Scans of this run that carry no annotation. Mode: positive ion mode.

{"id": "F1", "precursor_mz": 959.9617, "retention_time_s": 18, "m_z": [222.1391,337.1078,435.7404,565.9529,572.9203,677.9655,727.6652,737.6771,771.2485,789.9919,800.8516,808.7452,816.7189,829.9874,830.7541,835.5732,842.7409,856.9512,922.0089,940.9106,948.0692,958.0062,958.3462,959.9737], "ab": [4,5,6,7,4,6,5,3,6,12,3,5,5,4,6,4,3,12,24,5,4,4,6,100]}

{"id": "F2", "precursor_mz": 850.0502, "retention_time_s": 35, "m_z": [193.9767,245.9214,247.9419,252.8857,296.9822,327.0194,338.9119,340.9441,352.7877,359.9501,372.9757,391.9375,430.7660,431.9480,451.9604,458.8178,480.9955,490.4503,536.2368,543.9499,568.0416,572.7444,583.9844,641.3008,649.8720,675.9787,715.3108,719.6247,724.8331,726.8881,751.8001,776.6769,808.0028,809.0021,810.9859,850.0447], "ab": [9,7,10,10,8,9,13,7,10,15,15,10,9,7,7,10,7,13,12,8,10,7,12,9,8,16,11,6,7,9,14,6,100,25,9,45]}

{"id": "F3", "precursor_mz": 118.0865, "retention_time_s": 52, "m_z": [74.9495,118.0863], "ab": [12,100]}

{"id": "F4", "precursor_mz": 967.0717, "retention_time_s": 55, "m_z": [230.9272,234.9261,245.9451,247.9335,256.9666,316.8944,321.9273,386.3528,413.9343,415.8733,431.9150,451.9542,454.6624,531.4224,566.7194,566.8580,655.8475,677.9818,713.8033,720.1526,720.2674,745.8408,753.4121,756.1519,768.6841,789.7534,789.9664,791.9864,813.7748,830.6875,835.6094,921.6789,921.8361,922.0065,923.0116,924.0155], "ab": [4,5,4,4,3,4,3,6,4,5,3,4,4,4,3,4,4,6,3,5,5,3,4,3,4,4,6,4,5,6,4,4,5,100,23,11]}

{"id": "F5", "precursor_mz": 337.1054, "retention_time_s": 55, "m_z": [168.9494,207.0433,217.9413,228.9499,231.2634,234.0062,243.0070,244.9579,253.0636,255.9991,277.8745,282.0163,288.9859,326.9589,333.8593,337.1045], "ab": [7,7,9,9,4,7,9,16,9,10,8,13,10,11,12,100]}

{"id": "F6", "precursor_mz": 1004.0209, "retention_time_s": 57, "m_z": [475.4075,691.2352,699.7676,716.6081,746.6266,752.8900,765.8282,767.2086,789.8569,794.3171,806.1514,817.7444,838.1777,863.9880,925.9961,943.6551,943.7505,943.8466,943.9861,944.5179,944.9901,945.0511,945.6589,945.8165,946.5624,947.8948,948.1510,987.5152], "ab": [4,4,8,4,6,4,4,5,4,8,6,5,4,5,3,3,12,4,100,3,16,6,3,4,5,5,3,3]}

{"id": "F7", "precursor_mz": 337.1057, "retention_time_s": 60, "m_z": [154.9060,187.9819,225.0099,225.0627,225.8705,239.9529,249.0273,269.0854,278.9984,289.9590,297.9270,300.9251,306.0099,309.2346,315.0753,327.8601,335.1692,337.1082], "ab": [12,8,6,13,8,13,11,11,5,11,6,13,10,5,19,13,15,100]}

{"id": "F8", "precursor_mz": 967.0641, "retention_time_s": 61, "m_z": [232.9298,247.9312,250.9040,299.9399,321.9278,359.9376,495.9520,519.5070,564.8942,565.9818,583.9832,601.7231,616.7665,701.9157,716.7239,721.8637,727.9358,768.1138,781.3849,782.1176,783.8243,789.9835,800.8896,803.0391,803.4363,806.2195,806.3315,813.7130,872.0105,921.0942,921.9189,922.0095,922.4622,922.9410,923.0073,924.0068], "ab": [5,8,11,8,4,6,4,7,11,5,9,5,9,8,7,8,4,5,9,11,5,5,6,6,5,6,6,7,8,9,12,100,5,5,24,10]}

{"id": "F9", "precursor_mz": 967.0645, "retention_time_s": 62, "m_z": [172.9783,319.9386,368.9816,433.9470,451.8461,458.9393,493.9596,544.2639,565.8901,565.9574,594.7867,643.0532,677.9491,677.9961,698.9686,713.2499,716.3267,747.7230,775.6829,779.8516,789.1183,789.9855,792.0090,802.8423,806.8104,807.9899,817.2214,847.8620,884.1334,921.9254,922.0063,923.0070,923.5423,923.9933,925.0106,962.9551], "ab": [5,2,3,3,3,2,3,3,4,6,3,2,2,3,5,2,3,3,5,2,3,11,4,3,3,2,3,3,4,6,100,29,3,3,2,2]}

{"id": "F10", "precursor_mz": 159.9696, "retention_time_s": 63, "m_z": [74.9355,97.9691,113.9634,115.9813,131.9581,132.0019,141.9568,149.9767,159.9677], "ab": [13,66,38,24,19,7,40,9,100]}

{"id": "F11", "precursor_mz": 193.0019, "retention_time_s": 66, "m_z": [84.9632,87.9576,128.9802,145.9450,146.9754,147.0119,164.9862,169.9946,174.9623], "ab": [34,25,17,19,24,35,100,12,11]}

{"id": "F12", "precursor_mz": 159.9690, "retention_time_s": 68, "m_z": [97.9671,113.9662,114.9625,115.9635,125.9940,131.9755,141.9579,153.9550,154.9928,159.9680], "ab": [34,14,7,7,10,7,58,8,12,100]}

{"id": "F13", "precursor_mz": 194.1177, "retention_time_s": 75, "m_z": [118.9448,128.9735,130.9627,135.0425,136.9351,146.9629,153.0153,164.9873,166.0164,166.9889,177.0088,178.9922,184.0229,188.9267,194.1194], "ab": [8,5,12,10,5,6,8,34,15,7,10,6,6,9,100]}

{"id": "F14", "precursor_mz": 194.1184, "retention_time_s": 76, "m_z": [98.9873,101.9376,132.8835,135.0437,136.9122,141.9725,146.9923,148.9646,148.9926,164.9817,167.9823,183.0165,188.9274,194.1203], "ab": [7,4,4,46,8,6,6,8,3,14,8,6,5,100]}

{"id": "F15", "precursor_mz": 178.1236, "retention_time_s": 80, "m_z": [117.0630,119.0414,132.0029,146.9618,150.0121,151.0164,159.0903,166.9857,178.1239], "ab": [9,18,10,16,12,12,14,8,100]}

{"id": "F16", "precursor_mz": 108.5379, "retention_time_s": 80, "m_z": [87.0030,96.0091,97.5143,98.5119], "ab": [29,56,26,100]}

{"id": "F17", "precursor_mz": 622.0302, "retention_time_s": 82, "m_z": [141.0733,143.9998,180.9660,183.9467,225.9309,228.9255,232.9281,248.9824,270.0007,274.9358,285.9554,289.9475,289.9713,309.9458,333.9442,337.1013,351.9701,354.9558,366.9568,373.9591,375.0413,394.9200,415.4445,426.9938,433.4001,444.8777,455.9836,457.0494,461.4927,476.0256,482.4591,526.5095,539.9926,558.0135,602.0405,622.0281], "ab": [2,2,2,2,2,2,2,2,2,3,2,2,2,2,3,2,2,2,2,2,2,2,2,2,2,2,4,2,2,2,2,3,3,3,2,100]}

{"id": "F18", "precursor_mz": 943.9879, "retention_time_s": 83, "m_z": [127.0452,330.0606,418.4990,484.0586,548.8441,564.7638,598.8988,634.2032,635.4302,664.7835,666.9355,697.8569,706.1074,735.3194,736.4350,766.3572,774.8800,776.9526,789.9907,821.9627,832.0406,941.4983,942.0943,944.0013], "ab": [14,8,10,10,8,6,7,6,4,6,10,18,7,15,11,5,6,6,5,9,4,10,8,100]}

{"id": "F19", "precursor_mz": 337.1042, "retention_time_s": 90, "m_z": [141.1285,176.9885,207.9155,263.0072,278.2122,313.2024,331.1474,335.1482,337.1071], "ab": [8,6,7,7,7,7,8,10,100]}

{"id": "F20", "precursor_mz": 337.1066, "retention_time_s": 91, "m_z": [139.0164,151.0966,173.0137,209.0296,235.1076,256.9838,262.9706,267.0268,288.9808,297.0318,298.8760,303.1230,308.2571,312.9002,313.2048,314.0350,322.9628,331.2102,331.9649,335.1725,335.2139,337.1039], "ab": [4,5,6,5,7,10,8,11,8,5,7,7,3,5,4,7,6,5,12,8,8,100]}

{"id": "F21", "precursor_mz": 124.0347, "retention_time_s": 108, "m_z": [97.0305,114.9652], "ab": [100,75]}

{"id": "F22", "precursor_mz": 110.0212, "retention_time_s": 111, "m_z": [87.0042,90.9452,96.0105,99.0141,106.0189,110.0234], "ab": [69,17,100,52,23,18]}

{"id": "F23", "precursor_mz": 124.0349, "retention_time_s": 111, "m_z": [91.0299,104.0131,108.0431,121.0546], "ab": [78,100,50,65]}

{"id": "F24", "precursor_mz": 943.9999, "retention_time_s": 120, "m_z": [285.9622,344.7802,437.9498,450.2129,451.9360,455.9924,479.8813,522.0062,540.8535,542.8197,583.0376,586.7029,604.1090,618.8828,636.2343,648.3892,658.3007,684.2337,685.9713,691.9228,692.8107,703.6689,749.7274,751.3591,755.3175,755.6166,788.2601,801.2325,806.6536,820.3465,820.8610,824.5142,828.9500,922.0207,923.0057,943.9929], "ab": [6,9,24,12,7,11,11,8,9,11,8,9,10,12,16,13,11,11,7,10,8,9,8,17,9,16,14,11,9,11,9,9,11,21,10,100]}

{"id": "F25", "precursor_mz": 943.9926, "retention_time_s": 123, "m_z": [135.0040,209.1308,277.2193,350.8697,353.8742,387.9104,392.6510,408.9332,442.8532,446.4130,507.4733,529.0275,546.9079,560.9517,571.5148,580.9045,602.8948,623.9156,677.4784,677.9748,703.0389,705.4393,762.8093,773.4280,779.3800,794.8914,819.8325,834.9499,848.0032,851.7297,868.8754,873.6591,880.8978,902.0123,922.0094,943.9960], "ab": [10,5,13,10,11,4,5,6,8,5,5,7,8,5,6,5,14,6,5,5,7,5,5,8,8,5,5,5,8,4,7,6,7,5,7,100]}

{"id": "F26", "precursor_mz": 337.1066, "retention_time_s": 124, "m_z": [149.0093,179.0193,185.0419,198.9610,203.0119,215.9632,237.0287,244.8142,245.0587,247.0050,250.0179,255.9895,260.9680,262.9621,267.0502,274.8889,280.9427,316.9767,317.2070,319.9254,327.0561,330.9325,331.2106,332.1275,334.9225,337.1046], "ab": [15,6,9,11,8,13,7,9,7,9,12,17,9,11,9,7,4,8,5,7,8,10,7,13,9,100]}

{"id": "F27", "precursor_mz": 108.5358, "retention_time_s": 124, "m_z": [87.0043,95.0130,96.0083], "ab": [100,15,91]}

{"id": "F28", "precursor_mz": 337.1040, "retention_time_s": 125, "m_z": [140.8963,151.0034,241.0604,245.0251,247.9778,266.9127,267.8689,267.9176,271.9790,313.2124,316.9018,320.9924,333.9377,335.1729,335.2600,337.1057], "ab": [5,4,5,6,5,6,4,5,6,4,9,4,3,5,7,100]}

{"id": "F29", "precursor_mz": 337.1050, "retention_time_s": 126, "m_z": [123.0080,167.9987,196.1366,204.9920,212.9518,214.0114,229.0510,245.9979,250.0705,252.9952,256.9973,263.0016,264.9970,265.0231,269.9809,282.9115,288.0050,289.9943,295.1614,300.0462,301.9221,309.8522,311.9120,314.1578,314.3739,315.9372,317.3705,317.9768,320.1464,329.2025,337.1042], "ab": [5,5,8,3,6,3,5,4,2,6,6,4,5,4,3,3,5,4,8,5,6,2,5,3,2,4,4,4,5,5,100]}

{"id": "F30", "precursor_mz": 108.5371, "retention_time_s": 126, "m_z": [87.0016,96.0089,97.5147,98.5120,105.0157], "ab": [10,23,52,100,18]}

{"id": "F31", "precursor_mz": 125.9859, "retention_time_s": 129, "m_z": [84.9592,102.9715,111.9949,114.0261,124.0344], "ab": [100,6,8,16,13]}

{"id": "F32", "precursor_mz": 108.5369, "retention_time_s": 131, "m_z": [87.0040,87.5073,90.9474,97.5150,98.5128,104.0165,106.5239], "ab": [12,13,10,17,100,12,10]}

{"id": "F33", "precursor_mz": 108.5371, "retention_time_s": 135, "m_z": [86.0069,87.0043,89.5025,96.0108,98.2862,98.5127,98.5362,98.6726,98.8410], "ab": [11,62,8,8,8,100,5,7,9]}

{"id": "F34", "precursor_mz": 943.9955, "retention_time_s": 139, "m_z": [152.0575,160.9925,188.1008,250.9107,370.0372,379.0156,402.9261,405.9497,460.9636,490.7889,568.8170,582.8987,592.0244,613.7622,620.8273,632.3492,632.7760,633.3860,651.7745,666.7556,679.1033,702.8665,720.7411,756.6913,759.7902,763.9505,766.3228,811.8110,824.8220,834.8318,837.7296,881.9455,888.7188,901.9868,924.0243,943.9881], "ab": [8,13,10,11,6,15,9,9,11,10,7,12,10,7,15,14,13,6,14,9,8,7,9,8,8,9,9,9,7,11,8,7,8,6,9,100]}

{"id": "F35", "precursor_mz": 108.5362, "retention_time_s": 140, "m_z": [78.0003,87.0037,95.0120,96.0065,99.0074], "ab": [77,73,53,100,75]}

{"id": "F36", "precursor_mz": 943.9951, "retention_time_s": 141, "m_z": [120.9234,204.0881,290.9435,305.9382,327.1537,327.9500,366.4469,410.3305,438.9647,538.8640,560.9579,578.7878,589.7673,593.9611,602.7717,622.0132,633.3265,636.8140,636.8589,660.1896,660.8309,663.8517,669.2263,697.6588,755.0716,773.8231,775.3845,777.7691,789.8851,803.3806,810.2050,820.7462,847.6900,850.8987,873.1751,943.9882], "ab": [9,10,5,8,4,7,7,7,8,13,8,8,6,4,4,4,4,5,5,8,5,8,6,7,10,4,6,9,8,9,5,5,4,5,10,100]}

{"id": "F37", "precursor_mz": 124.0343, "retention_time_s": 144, "m_z": [80.0457,113.9476], "ab": [100,91]}

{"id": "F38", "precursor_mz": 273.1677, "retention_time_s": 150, "m_z": [84.9594,142.9422,142.9765,192.9330,193.0030,218.0294,219.9805,227.0436,240.9455,273.1656], "ab": [12,13,15,5,7,8,10,10,10,100]}

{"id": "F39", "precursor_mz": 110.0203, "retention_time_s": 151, "m_z": [86.0074,87.0033,88.0226,90.9491,96.0110,99.0142,110.0205], "ab": [24,100,24,22,31,23,33]}

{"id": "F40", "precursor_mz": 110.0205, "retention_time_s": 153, "m_z": [77.9996,86.0119,87.0036,96.0145,99.0142,100.0191,105.0130,110.0206], "ab": [60,55,95,100,56,40,61,56]}

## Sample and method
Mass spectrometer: maXis
Run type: blank
Dataset: CalTech murine model autism study
Repository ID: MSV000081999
